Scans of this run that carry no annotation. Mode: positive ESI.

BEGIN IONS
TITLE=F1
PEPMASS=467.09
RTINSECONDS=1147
110.63 4
259.22 4
302.29 4
312.42 4
350.50 5
363.92 4
373.11 5
375.50 6
389.22 4
390.54 5
395.33 4
420.01 4
423.31 4
427.28 4
427.41 4
428.40 5
446.12 4
449.37 5
465.37 4
465.40 4
467.10 100
467.29 4
END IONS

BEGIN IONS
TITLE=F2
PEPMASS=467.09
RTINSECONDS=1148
129.14 6
141.13 6
171.03 5
226.38 5
226.99 5
265.96 8
272.04 6
290.02 5
325.17 5
326.86 5
329.14 5
397.24 5
402.28 6
430.35 5
432.08 5
433.85 6
464.90 5
465.20 8
465.23 5
466.80 5
467.10 100
467.30 10
END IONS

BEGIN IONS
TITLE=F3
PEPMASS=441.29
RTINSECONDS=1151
118.44 3
133.44 3
144.03 3
145.12 3
170.97 3
222.96 3
223.98 3
259.37 3
271.15 3
323.69 3
341.02 3
344.67 3
361.00 3
386.64 3
406.11 3
421.32 3
429.09 4
438.25 5
438.41 5
439.36 4
441.30 100
441.65 3
END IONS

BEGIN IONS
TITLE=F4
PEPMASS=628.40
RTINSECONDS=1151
71.64 8
207.14 9
296.33 7
455.28 8
456.31 8
476.24 8
492.51 8
562.42 8
577.15 8
588.98 9
591.38 8
598.90 8
607.77 9
609.78 10
624.62 10
625.40 11
625.55 9
625.62 13
626.41 9
628.41 100
628.47 14
628.55 8
END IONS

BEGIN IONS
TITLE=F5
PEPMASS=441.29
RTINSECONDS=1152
55.64 4
136.90 3
144.13 3
148.08 3
157.12 3
190.00 3
210.58 2
243.06 4
262.87 3
289.11 3
297.25 3
305.99 3
319.77 4
333.91 3
373.17 4
385.98 3
421.35 3
422.36 3
438.23 3
438.32 2
439.38 4
441.30 100
END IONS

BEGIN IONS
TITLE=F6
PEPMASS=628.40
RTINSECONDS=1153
118.10 13
133.09 9
173.08 19
175.14 10
186.13 11
217.11 11
226.94 10
226.98 12
305.25 11
318.30 9
337.22 9
340.35 10
422.89 12
455.31 9
511.41 12
573.81 9
587.04 9
601.89 9
624.64 14
625.63 22
625.93 10
628.41 100
END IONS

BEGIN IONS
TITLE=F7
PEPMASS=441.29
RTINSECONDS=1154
82.54 4
105.22 3
178.01 3
206.00 3
226.97 3
302.30 3
303.15 3
304.97 3
315.16 4
317.17 3
328.96 4
348.38 3
371.16 3
371.72 3
381.58 3
422.37 3
438.25 11
438.42 4
439.40 5
439.72 3
441.30 100
441.40 3
END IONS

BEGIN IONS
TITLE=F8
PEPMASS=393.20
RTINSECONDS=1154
56.60 6
100.82 5
129.98 6
159.00 6
190.08 5
214.29 5
226.95 4
239.16 5
293.50 4
330.32 5
338.14 5
364.57 6
368.82 6
377.34 6
387.74 6
391.24 5
391.30 4
391.33 4
393.15 4
393.21 100
393.31 5
END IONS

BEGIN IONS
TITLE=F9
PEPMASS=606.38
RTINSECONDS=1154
92.12 9
111.12 8
142.95 8
150.13 7
158.96 12
173.08 12
197.97 7
226.95 13
279.16 8
285.01 7
301.15 10
305.37 12
401.92 8
559.49 7
571.90 7
603.41 16
603.49 7
604.41 13
604.55 8
606.39 100
606.56 9
606.72 7
END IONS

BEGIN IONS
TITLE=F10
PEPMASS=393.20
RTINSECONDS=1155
173.02 7
173.88 6
197.98 6
221.26 6
235.92 5
245.84 6
255.19 6
258.58 8
261.16 6
278.18 6
301.18 6
310.16 7
337.15 8
344.41 5
353.77 6
376.35 9
381.20 7
391.26 5
391.27 5
391.32 6
393.21 100
393.29 6
END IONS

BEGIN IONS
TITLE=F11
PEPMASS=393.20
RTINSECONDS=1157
158.97 6
174.35 5
208.72 5
241.90 5
243.15 7
247.17 7
267.49 6
276.11 6
306.21 6
325.50 7
328.05 6
348.20 7
356.14 6
379.30 6
391.25 5
391.30 5
393.21 100
393.32 6
END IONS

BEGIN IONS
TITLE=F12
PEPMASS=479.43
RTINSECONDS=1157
46.31 7
101.04 8
103.06 8
118.74 8
124.12 8
187.25 7
217.10 8
256.26 7
294.49 7
315.15 8
321.33 19
322.33 16
323.10 8
344.14 8
369.52 7
405.37 8
421.36 16
441.30 41
461.43 29
462.43 24
463.43 7
479.43 100
END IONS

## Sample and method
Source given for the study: Microbial and fungal isolates from lichen
MS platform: maXis
Material: agar culture extract
Dataset: Lichen isolates
